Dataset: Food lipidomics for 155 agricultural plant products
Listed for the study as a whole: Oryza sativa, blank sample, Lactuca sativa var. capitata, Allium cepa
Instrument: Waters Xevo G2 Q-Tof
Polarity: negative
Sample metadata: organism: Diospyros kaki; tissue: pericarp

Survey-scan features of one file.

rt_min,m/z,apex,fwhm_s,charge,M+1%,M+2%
13.93,210.951,3.3e2,3,-,-,-
13.93,160.841,3.1e2,2,-,-,-
13.93,324.713,2.3e2,2,-,-,-
13.94,221.847,3.5e2,2,-,-,-
13.94,178.982,2.5e2,2,-,-,-
13.95,180.923,3.4e2,5,-,-,-
13.95,134.868,3.0e2,4,-,-,-
13.95,169.877,1.0e2,2,-,-,-
13.95,162.840,2.4e2,2,-,-,-
13.96,322.717,4.0e2,8,-,-,-
13.96,136.862,2.2e2,1,-,-,-
13.97,141.869,4.8e2,2,-,-,-
13.98,106.044,1.6e2,3,-,-,-
13.98,324.719,1.5e2,1,-,-,-
13.98,135.019,1.0e2,2,-,-,-
13.98,107.024,1.9e2,1,-,-,-
13.99,210.948,3.4e2,1,-,-,-
13.99,255.822,2.6e2,2,-,-,-
13.99,221.843,5.1e2,2,-,-,-
13.99,261.897,1.7e2,2,-,-,-
14.00,160.841,4.0e2,3,-,-,-
14.00,257.817,3.8e2,2,-,-,-
14.00,123.059,1.3e2,1,-,-,-
14.01,197.806,4.9e2,2,-,-,-
14.01,180.925,3.7e2,4,-,-,-
14.01,199.801,4.0e2,2,-,-,-
14.02,121.042,2.7e2,2,-,-,-
14.02,120.058,1.4e2,1,-,-,-
14.02,320.719,2.8e2,3,-,-,-
14.03,106.040,1.7e2,1,-,-,-
14.03,187.862,3.3e2,5,-,-,-
14.03,184.951,1.1e2,2,-,-,-
14.04,216.877,4.2e2,1,-,-,-
14.04,221.843,3.8e2,2,-,-,-
14.05,189.859,1.4e2,2,-,-,-
14.05,160.843,2.8e2,3,-,-,-
14.06,144.884,2.5e2,2,-,-,-
14.06,318.720,1.8e2,2,-,-,-
14.07,341.046,4.0e2,2,-,-,-
14.07,253.000,2.6e2,2,-,-,-
